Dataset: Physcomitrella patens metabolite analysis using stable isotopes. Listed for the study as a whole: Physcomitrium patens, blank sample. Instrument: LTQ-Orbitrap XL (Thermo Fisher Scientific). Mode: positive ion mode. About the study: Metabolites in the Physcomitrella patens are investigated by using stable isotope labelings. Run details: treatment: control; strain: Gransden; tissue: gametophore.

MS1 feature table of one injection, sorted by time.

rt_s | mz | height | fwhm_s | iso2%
2444 | 437.194 | 1.1e5 | 18 | -
2444 | 867.372 | 9.7e4 | 13 | 12
2444 | 165.076 | 8.1e4 | 11 | -
2444 | 860.459 | 7.9e4 | 11 | 17
2444 | 453.168 | 7.0e4 | 18 | 9
2444 | 135.081 | 6.2e4 | 13 | -
2444 | 255.582 | 5.7e4 | 11 | -
2444 | 851.398 | 5.4e4 | 13 | 14
2444 | 415.199 | 2.2e4 | 13 | -
2444 | 415.227 | 2.1e4 | 16 | -
2444 | 508.270 | 2.0e4 | 18 | -
2446 | 217.180 | 1.1e5 | 9 | -
2446 | 515.276 | 3.2e4 | 21 | -
2446 | 473.265 | 2.8e4 | 21 | -
2446 | 432.250 | 2.2e4 | 14 | -
2446 | 432.224 | 2.1e4 | 16 | -
2446 | 432.255 | 2.1e4 | 16 | -
2448 | 432.229 | 2.1e4 | 16 | -
2448 | 497.311 | 2.1e4 | 14 | -
2451 | 456.684 | 1.4e5 | 12 | -
2451 | 129.127 | 1.1e5 | 14 | -
2451 | 672.417 | 7.5e4 | 12 | -
2451 | 199.169 | 7.1e4 | 14 | -
2451 | 655.390 | 5.4e4 | 12 | -
2451 | 111.117 | 3.7e4 | 14 | -
2451 | 731.509 | 2.4e4 | 175 | -
2451 | 552.403 | 2.2e4 | 45 | -
2451 | 772.573 | 2.1e4 | 10 | -
2451 | 446.244 | 1.9e4 | 11 | -
2453 | 588.471 | 6.1e4 | 187 | -
2453 | 493.338 | 2.8e4 | 12 | -
2456 | 636.424 | 2.8e4 | 35 | -
2458 | 289.253 | 3.6e4 | 16 | -
2461 | 402.394 | 2.4e4 | 11 | -
2464 | 314.342 | 3.5e4 | 16 | -
2464 | 454.293 | 2.3e4 | 13 | -
2464 | 504.309 | 2.0e4 | 11 | -
2469 | 374.363 | 1.8e5 | 16 | -
2469 | 587.467 | 1.5e5 | 189 | -
2469 | 794.453 | 2.3e4 | 22 | -
2472 | 440.410 | 1.5e5 | 14 | -
2472 | 749.520 | 1.3e5 | 192 | -
2472 | 497.311 | 1.0e5 | 11 | -
2472 | 532.348 | 6.9e4 | 22 | -
2472 | 404.319 | 5.2e4 | 110 | -
2472 | 915.604 | 2.4e4 | 258 | -
2472 | 226.155 | 2.2e4 | 148 | -
2474 | 911.573 | 7.7e4 | 192 | 17
2477 | 102.091 | 1.4e5 | 19 | -
2480 | 867.474 | 4.0e4 | 14 | -
2483 | 353.269 | 3.4e4 | 19 | -
2483 | 515.322 | 2.6e4 | 19 | -
2485 | 754.555 | 2.0e4 | 276 | -
2488 | 228.196 | 2.5e4 | 76 | -
2491 | 244.191 | 4.1e4 | 66 | -
2494 | 326.378 | 4.2e4 | 14 | -
2496 | 415.212 | 1.9e4 | 14 | -
2505 | 217.180 | 1.4e5 | 11 | -
2505 | 199.169 | 8.7e4 | 17 | -
2505 | 591.498 | 3.9e4 | 268 | -
2505 | 111.117 | 3.3e4 | 17 | -
2505 | 883.469 | 2.2e4 | 11 | -
2505 | 664.455 | 2.1e4 | 36 | -
2516 | 847.012 | 4.3e4 | 114 | -
2516 | 846.762 | 3.7e4 | 111 | -
2516 | 386.363 | 2.6e4 | 17 | -
2516 | 846.511 | 2.1e4 | 87 | -
2522 | 599.410 | 2.7e4 | 17 | -
2522 | 381.243 | 2.6e4 | 122 | -
2522 | 1130.351 | 2.0e4 | 106 | -
2527 | 315.093 | 1.3e5 | 20 | 11
2527 | 224.063 | 4.3e4 | 20 | -
2527 | 847.263 | 3.0e4 | 87 | -
2530 | 1128.346 | 1.3e5 | 106 | -
2530 | 540.426 | 8.9e4 | 14 | -
2536 | 342.254 | 3.3e4 | 388 | -
2538 | 546.356 | 3.7e4 | 17 | -
2538 | 605.142 | 3.2e4 | 14 | 18
2538 | 343.227 | 2.3e4 | 19 | -
2541 | 932.631 | 8.4e4 | 252 | -
2541 | 671.340 | 2.9e4 | 39 | -
2547 | 341.251 | 1.5e5 | 406 | -
2547 | 390.304 | 7.4e4 | 135 | -
2547 | 181.122 | 3.8e4 | 14 | -
2549 | 838.523 | 2.2e4 | 31 | -
2552 | 753.551 | 3.7e4 | 280 | -
2558 | 496.340 | 1.1e5 | 17 | -
2558 | 1130.017 | 4.4e4 | 111 | -
2566 | 102.091 | 1.7e5 | 31 | -
2566 | 345.282 | 4.6e4 | 599 | -
2566 | 281.248 | 2.2e4 | 438 | -
2572 | 280.263 | 3.4e4 | 14 | -
2572 | 693.388 | 2.3e4 | 58 | -
2580 | 480.309 | 6.6e4 | 17 | -
2583 | 728.425 | 2.8e4 | 66 | -
2583 | 393.352 | 2.0e4 | 95 | -
2586 | 546.356 | 2.3e4 | 19 | -
2586 | 642.376 | 2.2e4 | 22 | -
2589 | 748.476 | 1.1e5 | 25 | 8
2589 | 312.362 | 1.0e5 | 14 | -
2589 | 808.570 | 4.0e4 | 49 | 13
2591 | 287.237 | 5.0e4 | 14 | -
2591 | 835.534 | 2.5e4 | 348 | -
2591 | 536.165 | 2.0e4 | 414 | -
2594 | 558.364 | 1.7e5 | 11 | 5
2594 | 523.327 | 1.3e5 | 16 | -
2594 | 527.373 | 9.3e4 | 13 | -
2594 | 379.284 | 4.1e4 | 14 | -
2594 | 541.337 | 3.4e4 | 16 | -
2597 | 689.426 | 1.2e5 | 13 | 9
2597 | 678.470 | 7.2e4 | 62 | -
2597 | 851.479 | 6.6e4 | 13 | -
2597 | 485.288 | 3.6e4 | 38 | -
2597 | 869.490 | 3.4e4 | 13 | -
2599 | 713.426 | 4.5e4 | 16 | -
2602 | 534.364 | 1.4e5 | 13 | -
2602 | 499.327 | 1.2e5 | 13 | -
2602 | 355.284 | 3.9e4 | 13 | -
2602 | 517.338 | 3.0e4 | 13 | -
2605 | 343.227 | 5.3e4 | 16 | -
2605 | 643.253 | 2.5e4 | 75 | -
2610 | 618.377 | 2.7e4 | 21 | -
2615 | 527.373 | 4.9e4 | 13 | -
2615 | 851.479 | 3.2e4 | 15 | -
2618 | 886.516 | 7.3e4 | 15 | -
2618 | 689.426 | 5.7e4 | 13 | -
2623 | 558.363 | 1.3e5 | 13 | 6
2623 | 379.284 | 8.4e4 | 13 | -
2623 | 541.337 | 7.1e4 | 13 | -
2623 | 523.326 | 2.7e4 | 13 | -
2625 | 726.470 | 4.5e4 | 37 | 11
2628 | 343.226 | 6.0e4 | 13 | -
2628 | 642.376 | 2.4e4 | 24 | -
2628 | 708.416 | 1.9e4 | 13 | -
2633 | 683.465 | 4.5e4 | 369 | -
2636 | 102.091 | 1.4e5 | 29 | -
2639 | 280.263 | 1.0e5 | 21 | -
2639 | 534.363 | 6.6e4 | 14 | -
2639 | 355.284 | 3.7e4 | 14 | -
2641 | 517.337 | 3.1e4 | 14 | -
2647 | 522.355 | 1.4e5 | 19 | -
2647 | 884.499 | 1.1e5 | 11 | 12
2647 | 867.473 | 7.7e4 | 11 | -
2647 | 703.405 | 4.0e4 | 14 | -
2647 | 849.462 | 3.0e4 | 14 | -
2647 | 705.420 | 2.6e4 | 11 | -
2647 | 200.201 | 2.1e4 | 14 | -
2647 | 684.468 | 2.1e4 | 337 | -
2655 | 774.491 | 2.0e4 | 28 | -
2664 | 690.470 | 2.7e4 | 47 | -
2666 | 937.589 | 1.4e5 | 55 | -
2666 | 762.492 | 9.5e4 | 44 | 11
2666 | 825.485 | 6.8e4 | 11 | -
2666 | 354.319 | 6.4e4 | 295 | -
2666 | 842.511 | 6.1e4 | 11 | 11
2666 | 867.474 | 5.8e4 | 14 | 12
2666 | 335.258 | 2.6e4 | 153 | -
2666 | 849.463 | 2.3e4 | 14 | -
2666 | 960.574 | 2.2e4 | 67 | -
2666 | 705.421 | 2.0e4 | 14 | -
2669 | 884.501 | 7.0e4 | 14 | 11
2669 | 506.325 | 4.1e4 | 14 | -
2669 | 595.472 | 2.7e4 | 50 | -
2669 | 719.400 | 2.2e4 | 11 | -
2672 | 496.257 | 2.0e4 | 61 | -
2675 | 610.372 | 1.3e5 | 17 | 5
2675 | 757.525 | 4.0e4 | 61 | 17
2675 | 959.571 | 3.9e4 | 67 | -
2675 | 939.595 | 2.2e4 | 61 | -
2677 | 102.092 | 1.2e5 | 25 | -
2680 | 636.424 | 1.2e5 | 33 | 5
2683 | 391.263 | 5.5e4 | 14 | -
2683 | 373.253 | 2.1e4 | 14 | -
2686 | 267.172 | 2.0e4 | 14 | -
2691 | 327.078 | 3.6e4 | 14 | -
2697 | 568.457 | 1.5e5 | 14 | -
2700 | 658.416 | 6.3e4 | 17 | -
2700 | 623.379 | 2.7e4 | 17 | -
2700 | 605.369 | 2.5e4 | 17 | -
2705 | 297.242 | 2.1e4 | 565 | -
2708 | 522.356 | 5.9e4 | 28 | -
2708 | 528.411 | 2.1e4 | 14 | -
2708 | 391.263 | 1.9e4 | 14 | -
2711 | 552.330 | 2.3e4 | 22 | -
2711 | 842.511 | 1.9e4 | 17 | -
2713 | 279.126 | 7.8e4 | 327 | -
2716 | 912.532 | 4.7e4 | 14 | 14
2716 | 715.442 | 3.1e4 | 11 | -
2716 | 553.389 | 2.6e4 | 14 | -
2716 | 624.388 | 2.0e4 | 17 | -
2719 | 833.518 | 4.0e4 | 271 | -
2719 | 484.385 | 2.3e4 | 14 | -
2725 | 597.304 | 2.0e4 | 28 | -
2727 | 296.259 | 5.7e4 | 28 | -
2727 | 273.258 | 5.5e4 | 42 | -
2727 | 329.287 | 4.5e4 | 463 | -
2727 | 852.539 | 3.3e4 | 44 | -
2727 | 327.301 | 2.1e4 | 28 | -
2730 | 874.516 | 4.4e4 | 19 | 11
2730 | 643.588 | 3.9e4 | 278 | -
2730 | 839.479 | 2.8e4 | 19 | -
2736 | 102.091 | 1.2e5 | 22 | -
2738 | 691.442 | 1.5e5 | 14 | 9
2738 | 810.492 | 1.0e5 | 25 | 13
2738 | 529.389 | 1.0e5 | 14 | -
2738 | 853.495 | 7.5e4 | 14 | 15
2738 | 912.532 | 5.0e4 | 11 | -
2738 | 871.505 | 3.4e4 | 14 | -
2738 | 893.487 | 3.0e4 | 11 | -
2738 | 715.442 | 2.7e4 | 11 | -
2738 | 804.539 | 2.6e4 | 31 | -
2738 | 553.389 | 2.4e4 | 14 | -
2738 | 877.495 | 2.2e4 | 17 | -
2738 | 461.330 | 2.2e4 | 379 | -
2744 | 729.421 | 1.1e5 | 11 | 8
2744 | 316.285 | 6.9e4 | 14 | -
2744 | 303.232 | 2.0e4 | 11 | -
2744 | 764.458 | 1.9e4 | 11 | -
2747 | 850.544 | 2.3e4 | 298 | -
2755 | 235.169 | 2.9e4 | 17 | -
2758 | 745.416 | 4.5e4 | 14 | -
2758 | 328.275 | 4.3e4 | 497 | -
2758 | 662.439 | 2.6e4 | 36 | -
2758 | 788.507 | 2.1e4 | 39 | -
2764 | 893.490 | 2.8e4 | 14 | -
2766 | 705.421 | 8.3e4 | 11 | 11
2769 | 639.499 | 6.8e4 | 119 | -
2769 | 801.551 | 3.8e4 | 122 | -
2772 | 729.421 | 1.1e5 | 14 | 10
2772 | 764.458 | 6.8e4 | 14 | 8
2772 | 567.368 | 2.4e4 | 11 | -
2772 | 601.425 | 1.9e4 | 59 | -
2772 | 568.428 | 1.9e4 | 28 | -
2778 | 327.232 | 3.8e4 | 17 | -
2780 | 658.417 | 6.9e4 | 17 | 7
2780 | 910.517 | 4.7e4 | 14 | 16
2780 | 721.416 | 3.4e4 | 14 | -
2786 | 886.517 | 1.8e5 | 14 | 11
2786 | 869.490 | 9.7e4 | 14 | 12
2786 | 780.453 | 4.4e4 | 17 | 13
2786 | 745.416 | 3.3e4 | 17 | -
2786 | 707.437 | 3.2e4 | 14 | -
2789 | 656.401 | 5.3e4 | 45 | -
2789 | 851.479 | 3.7e4 | 14 | -
2789 | 632.401 | 3.2e4 | 25 | -
2792 | 802.555 | 2.1e4 | 122 | -
2800 | 389.112 | 1.8e5 | 19 | 14
2800 | 297.083 | 5.0e4 | 19 | -
2808 | 102.092 | 8.6e4 | 84 | -
2808 | 475.298 | 2.6e4 | 59 | -
2808 | 722.461 | 2.2e4 | 19 | 28
2810 | 536.265 | 4.1e4 | 13 | -
2810 | 522.249 | 2.7e4 | 13 | -
2816 | 738.516 | 3.0e4 | 40 | 11
2821 | 259.191 | 1.9e4 | 13 | -
2834 | 987.606 | 6.7e4 | 32 | 16
2834 | 361.274 | 2.6e4 | 40 | -
2834 | 807.542 | 2.6e4 | 32 | 15
2837 | 663.499 | 1.5e5 | 40 | 11
2837 | 825.552 | 1.4e5 | 43 | 15
2837 | 1009.587 | 4.7e4 | 43 | 20
2837 | 359.258 | 2.6e4 | 37 | -
2839 | 660.433 | 1.1e5 | 18 | 6
2839 | 625.395 | 2.8e4 | 16 | -
2839 | 607.385 | 2.5e4 | 18 | -
2842 | 415.358 | 4.6e4 | 54 | -
2847 | 698.449 | 5.3e4 | 13 | 8
2847 | 663.411 | 4.7e4 | 13 | 7
2847 | 501.358 | 3.0e4 | 13 | -
2853 | 762.444 | 2.5e4 | 13 | -
2856 | 860.590 | 2.8e4 | 49 | 17
2856 | 738.443 | 2.0e4 | 14 | -
2861 | 621.272 | 7.2e4 | 50 | -
2864 | 601.426 | 2.7e4 | 41 | 12
2864 | 551.374 | 2.4e4 | 11 | -
2864 | 678.480 | 1.9e4 | 28 | -
2869 | 826.517 | 1.8e5 | 20 | 10
2869 | 791.480 | 7.9e4 | 20 | 10
2869 | 629.427 | 2.8e4 | 20 | -
2869 | 831.473 | 2.6e4 | 20 | 12
2872 | 279.160 | 4.6e4 | 25 | -
2878 | 748.464 | 4.3e4 | 14 | -
2878 | 634.454 | 2.9e4 | 17 | -
2878 | 713.427 | 2.9e4 | 14 | -
2881 | 329.317 | 2.4e4 | 14 | -
2884 | 298.274 | 4.7e4 | 14 | -
2884 | 280.264 | 2.2e4 | 14 | -
2889 | 686.440 | 9.8e4 | 17 | 6
2889 | 272.259 | 2.3e4 | 26 | -
2892 | 679.406 | 2.5e4 | 14 | -
2892 | 590.427 | 2.2e4 | 34 | -
2895 | 696.433 | 5.1e4 | 17 | -
2901 | 826.517 | 6.7e4 | 20 | 10
2901 | 823.534 | 3.6e4 | 59 | 11
2904 | 639.499 | 8.3e4 | 60 | 10
2904 | 801.552 | 4.1e4 | 65 | 13
2904 | 383.258 | 3.2e4 | 17 | -
2904 | 791.480 | 2.2e4 | 17 | -
2907 | 594.377 | 1.3e5 | 42 | 5
2907 | 546.401 | 2.6e4 | 23 | -
2907 | 599.410 | 1.9e4 | 101 | -
2909 | 729.420 | 1.2e5 | 14 | 8
2909 | 645.269 | 3.5e4 | 28 | -
2909 | 738.479 | 3.5e4 | 11 | -
2909 | 707.437 | 3.2e4 | 14 | -
2909 | 745.393 | 2.7e4 | 11 | -
2921 | 746.448 | 3.0e4 | 20 | -
2926 | 660.432 | 1.2e5 | 17 | 8
2926 | 716.458 | 1.9e4 | 14 | -
2935 | 284.295 | 7.6e4 | 30 | -
2948 | 769.487 | 1.8e5 | 34 | 12
2948 | 738.479 | 4.1e4 | 34 | 11
2948 | 698.448 | 3.1e4 | 51 | -
2948 | 401.216 | 2.0e4 | 31 | -
2951 | 778.547 | 1.7e5 | 31 | 13
2951 | 307.227 | 3.7e4 | 31 | -
2951 | 792.563 | 3.7e4 | 26 | 11
2951 | 626.478 | 2.7e4 | 26 | -
2953 | 722.448 | 1.3e5 | 15 | 10
2953 | 705.422 | 1.2e5 | 15 | 9
2953 | 543.369 | 2.6e4 | 15 | -
2953 | 727.403 | 2.0e4 | 15 | -
2956 | 729.494 | 1.0e5 | 29 | 12
2956 | 567.441 | 5.7e4 | 31 | 7
2956 | 831.574 | 3.5e4 | 29 | -
2956 | 1494.003 | 3.3e4 | 21 | 53
2956 | 1041.779 | 3.1e4 | 29 | 29
2956 | 817.559 | 2.1e4 | 31 | -
2958 | 785.461 | 8.5e4 | 34 | -
2975 | 310.311 | 8.4e4 | 27 | -
2977 | 335.258 | 1.2e5 | 38 | 2
2977 | 802.555 | 1.1e5 | 33 | 5
2977 | 782.578 | 5.1e4 | 42 | -
2977 | 1002.564 | 3.1e4 | 30 | -
2980 | 621.488 | 2.3e4 | 33 | -
2983 | 783.541 | 4.7e4 | 33 | 12
2983 | 796.477 | 3.4e4 | 22 | 11
2986 | 409.274 | 1.1e5 | 16 | -
2986 | 963.605 | 1.1e5 | 30 | 17
2986 | 751.536 | 9.4e4 | 39 | 13
2986 | 985.587 | 7.3e4 | 36 | 20
2986 | 1001.561 | 4.8e4 | 33 | -
2986 | 789.492 | 3.6e4 | 42 | -
2986 | 571.473 | 2.6e4 | 42 | -
2986 | 994.647 | 2.3e4 | 33 | 19
2994 | 520.270 | 1.6e5 | 14 | 5
2994 | 506.254 | 1.5e5 | 14 | -
2994 | 489.228 | 1.1e5 | 14 | -
2994 | 534.285 | 5.0e4 | 14 | -
2994 | 337.274 | 3.0e4 | 42 | -
2994 | 733.526 | 2.3e4 | 47 | -
2997 | 773.518 | 5.7e4 | 51 | 14
2997 | 783.582 | 2.7e4 | 39 | -
2997 | 778.230 | 2.3e4 | 65 | -
2999 | 599.410 | 3.5e4 | 43 | -
3002 | 617.421 | 3.3e4 | 25 | 7
3005 | 755.435 | 7.3e4 | 17 | 8
3005 | 776.233 | 5.5e4 | 59 | -
3005 | 733.453 | 4.7e4 | 17 | 13
3005 | 764.495 | 4.7e4 | 25 | 14
3005 | 771.409 | 3.0e4 | 17 | -
3011 | 712.464 | 2.6e4 | 23 | -
3014 | 700.464 | 3.9e4 | 31 | 10
3019 | 463.131 | 1.0e5 | 17 | 19
3019 | 480.158 | 4.5e4 | 17 | -
3019 | 445.121 | 2.7e4 | 17 | 21
3019 | 223.064 | 2.2e4 | 17 | -
3028 | 691.443 | 1.6e5 | 12 | 10
3028 | 529.390 | 1.3e5 | 12 | 5
3028 | 740.495 | 2.8e4 | 14 | -
3028 | 709.453 | 2.1e4 | 12 | -
3028 | 747.409 | 2.0e4 | 14 | -
3028 | 512.416 | 1.9e4 | 14 | 15
3031 | 551.374 | 2.1e4 | 20 | -
3037 | 569.385 | 7.6e4 | 18 | 6
3037 | 335.259 | 4.1e4 | 32 | -
3037 | 762.480 | 4.1e4 | 26 | 9
3037 | 753.419 | 3.8e4 | 34 | 14
3037 | 769.393 | 2.3e4 | 29 | -
3040 | 752.496 | 1.9e4 | 14 | -
3043 | 751.536 | 8.5e4 | 29 | -
3043 | 713.427 | 2.8e4 | 29 | -
3048 | 913.590 | 4.3e4 | 29 | 17
3048 | 951.545 | 3.9e4 | 26 | 14
3051 | 978.761 | 6.5e4 | 66 | -
3051 | 935.571 | 6.4e4 | 35 | 15
3051 | 424.364 | 3.0e4 | 11 | -
3051 | 1121.643 | 2.9e4 | 63 | 23
3051 | 862.517 | 2.0e4 | 26 | -
3054 | 866.548 | 2.1e4 | 20 | -
3060 | 700.464 | 2.7e4 | 20 | -
3066 | 729.419 | 6.1e4 | 26 | -
3066 | 545.384 | 4.8e4 | 14 | -
3066 | 738.479 | 4.0e4 | 23 | 9
3066 | 344.316 | 3.3e4 | 17 | -
3066 | 527.374 | 2.8e4 | 14 | -
3066 | 745.393 | 2.2e4 | 14 | -
3071 | 742.547 | 2.2e4 | 29 | -
3074 | 554.177 | 4.8e4 | 175 | 25
3074 | 939.287 | 4.6e4 | 58 | -
